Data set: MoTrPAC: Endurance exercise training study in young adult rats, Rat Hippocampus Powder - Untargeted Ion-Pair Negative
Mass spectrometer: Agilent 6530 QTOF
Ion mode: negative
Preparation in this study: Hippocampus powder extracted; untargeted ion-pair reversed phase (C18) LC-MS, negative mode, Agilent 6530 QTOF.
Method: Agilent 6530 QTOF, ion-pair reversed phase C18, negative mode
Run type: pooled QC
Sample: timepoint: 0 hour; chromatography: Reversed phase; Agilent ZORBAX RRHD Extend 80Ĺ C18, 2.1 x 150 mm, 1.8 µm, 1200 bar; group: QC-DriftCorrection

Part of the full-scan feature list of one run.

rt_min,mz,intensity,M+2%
0.13,490.940,1.3e3,-
0.23,510.930,1.5e3,-
0.23,734.918,1.3e3,-
0.25,690.919,1.3e3,-
0.27,562.985,1.2e3,-
0.32,59.015,5.4e3,-
0.32,310.202,3.1e3,-
0.32,119.036,1.7e3,-
0.32,608.913,1.2e3,-
0.33,574.948,2.0e3,-
0.40,576.937,1.4e3,-
0.40,522.965,1.2e3,-
0.45,610.906,1.5e3,-
0.45,716.921,1.3e3,-
0.47,528.901,1.3e3,-
0.47,640.955,1.2e3,-
0.47,690.916,1.2e3,-
0.53,552.889,1.7e3,-
0.53,478.977,1.4e3,-
0.53,734.909,1.3e3,-
0.55,632.886,1.3e3,-
0.55,236.971,1.2e3,-
0.57,574.951,1.6e3,-
0.58,510.936,1.8e3,-
0.58,476.962,1.5e3,-
0.63,530.921,1.3e3,-
0.63,714.891,1.2e3,-
0.70,614.926,1.4e3,-
0.73,546.988,1.2e3,-
0.75,532.919,1.7e3,-
0.75,576.937,1.5e3,-
0.75,494.934,1.3e3,-
0.78,576.928,1.2e3,-
0.80,340.995,1.9e3,-
0.80,334.977,1.4e3,-
0.80,554.970,1.2e3,-
0.82,61.989,1.2e3,-
0.85,576.936,2.2e3,-
0.85,574.947,1.8e3,-
0.86,534.916,2.3e3,-
0.86,440.969,1.4e3,-
0.86,618.920,1.3e3,-
0.86,658.941,1.3e3,-
0.86,650.927,1.3e3,-
0.90,552.884,1.2e3,-
0.91,540.973,1.6e3,-
0.91,578.933,1.3e3,-
0.93,116.929,2.8e3,-
0.93,680.965,1.3e3,-
0.95,158.939,2.0e3,-
0.95,612.905,1.4e3,-
0.96,492.946,1.4e3,-
1.03,1094.924,2.0e3,-
1.05,872.940,3.3e3,-
1.05,937.975,3.1e3,-
1.10,1146.947,5.5e3,-
1.10,1164.918,4.8e3,-
1.10,1031.924,3.3e3,-
1.10,1026.867,3.3e3,-
1.10,1048.954,3.1e3,-
1.10,1099.457,3.0e3,-
1.11,1098.953,5.7e3,-
1.11,1015.948,5.6e3,-
1.11,354.964,5.6e3,-
1.11,683.998,5.3e3,-
1.11,1129.913,5.3e3,-
1.11,254.983,5.1e3,-
1.11,1080.919,5.0e3,-
1.11,602.988,4.7e3,-
1.11,1172.420,4.5e3,-
1.11,1049.963,4.3e3,-
1.11,1107.446,4.2e3,-
1.11,940.862,4.2e3,-
1.11,844.878,4.1e3,-
1.11,1122.422,4.0e3,-
1.11,966.959,4.0e3,-
1.11,1163.427,4.0e3,-
1.11,1074.430,3.9e3,-
1.11,766.006,3.8e3,-
1.11,982.933,3.8e3,-
1.11,1189.453,3.6e3,-
1.11,928.888,3.5e3,-
1.11,1114.436,3.5e3,-
1.11,158.999,3.5e3,-
1.11,1065.443,3.4e3,-
1.11,984.933,3.3e3,-
1.11,1058.455,3.1e3,-
1.11,995.921,3.1e3,-
1.11,520.982,3.1e3,-
1.11,1077.928,2.9e3,-
1.11,1025.438,2.9e3,-
1.11,1181.456,2.4e3,-
1.11,717.027,1.8e3,-
1.13,925.951,5.7e3,-
1.13,1190.009,4.6e3,-
1.13,1139.463,2.9e3,-
1.15,1147.940,5.3e3,-
1.15,1156.433,5.2e3,-
1.15,934.932,3.3e3,-
1.15,1049.458,1.8e3,-
1.18,669.094,4.5e3,-
1.23,316.117,5.4e3,-
1.23,242.080,4.5e3,-
1.23,127.051,3.7e3,-
1.23,278.982,3.2e3,-
1.23,573.220,2.3e3,-
1.25,792.245,4.8e3,-
1.25,653.121,3.9e3,-
1.25,286.979,3.7e3,-
1.25,528.107,3.0e3,-
1.25,271.004,2.9e3,-
1.25,794.109,2.9e3,-
1.25,848.195,2.8e3,-
1.25,537.006,2.0e3,-
1.26,459.140,4.1e3,-
1.26,521.032,2.5e3,-
1.26,464.078,1.9e3,-
1.28,466.124,3.6e3,-
1.28,993.310,1.5e3,-
1.30,601.202,5.3e3,-
1.30,726.218,4.4e3,-
1.30,364.093,3.4e3,-
1.30,470.134,3.1e3,-
1.30,727.232,2.8e3,-
1.30,645.252,1.7e3,-
1.30,118.051,1.6e3,-
1.30,385.146,1.5e3,-
1.30,310.126,1.2e3,-
1.31,1029.383,5.3e3,-
1.31,664.304,1.2e3,-
1.33,1041.494,4.5e3,-
1.33,1073.394,4.4e3,36
1.33,407.201,2.6e3,-
1.33,1193.619,2.5e3,-
1.33,669.341,2.1e3,-
1.33,1170.037,1.7e3,-
1.33,664.212,1.4e3,-
1.33,680.183,1.3e3,-
1.33,1158.571,1.2e3,-
1.35,1079.450,3.4e3,-
1.35,634.231,3.2e3,-
1.35,276.131,3.2e3,-
1.35,277.060,2.6e3,-
1.35,686.238,1.7e3,-
1.35,1057.422,1.7e3,-
1.35,539.195,1.6e3,-
1.35,670.267,1.6e3,-
1.35,628.178,1.3e3,-
1.36,472.178,4.2e3,-
1.36,283.113,3.4e3,-
1.36,169.062,2.3e3,-
1.38,307.074,3.9e3,-
1.38,983.994,1.3e3,-
1.40,369.101,3.7e3,-
1.40,173.093,1.8e3,-
1.40,455.086,1.4e3,-
1.40,397.114,1.3e3,-
1.40,293.062,1.2e3,-
1.41,506.144,4.6e3,-
1.41,242.080,4.2e3,-
1.41,867.255,2.4e3,-
1.41,1050.319,2.4e3,-
1.41,553.121,2.3e3,-
1.41,941.233,2.2e3,-
1.41,265.027,2.2e3,-
1.41,689.209,2.1e3,-
1.41,425.146,1.8e3,-
1.41,1102.318,1.8e3,-
1.41,800.212,1.6e3,-
1.41,633.121,1.5e3,-
1.41,196.029,1.3e3,-
1.43,1018.223,4.9e3,-
1.43,1060.269,4.8e3,-
1.43,1040.204,3.7e3,-
1.43,758.168,3.4e3,-
1.43,422.051,3.4e3,-
1.43,899.184,3.2e3,-
1.43,1159.240,3.1e3,-
1.43,971.248,3.0e3,-
1.43,835.159,2.9e3,-
1.43,694.141,2.9e3,-
1.43,830.228,2.7e3,-
1.43,1112.267,2.6e3,-
1.43,1056.174,2.0e3,-
1.43,1062.183,2.0e3,-
1.43,774.140,1.8e3,-
1.43,998.158,1.8e3,-
1.43,1082.253,1.7e3,-
1.43,1061.018,1.6e3,-
1.43,1139.178,1.5e3,-
1.43,566.166,1.4e3,-
1.43,346.056,1.3e3,-
1.43,168.044,1.3e3,-
1.43,562.070,1.3e3,-
1.43,685.119,1.2e3,-
1.45,1070.219,5.6e3,-
1.45,746.135,4.4e3,-
1.45,1169.189,4.3e3,-
1.45,784.088,4.0e3,-
1.45,925.107,3.6e3,-
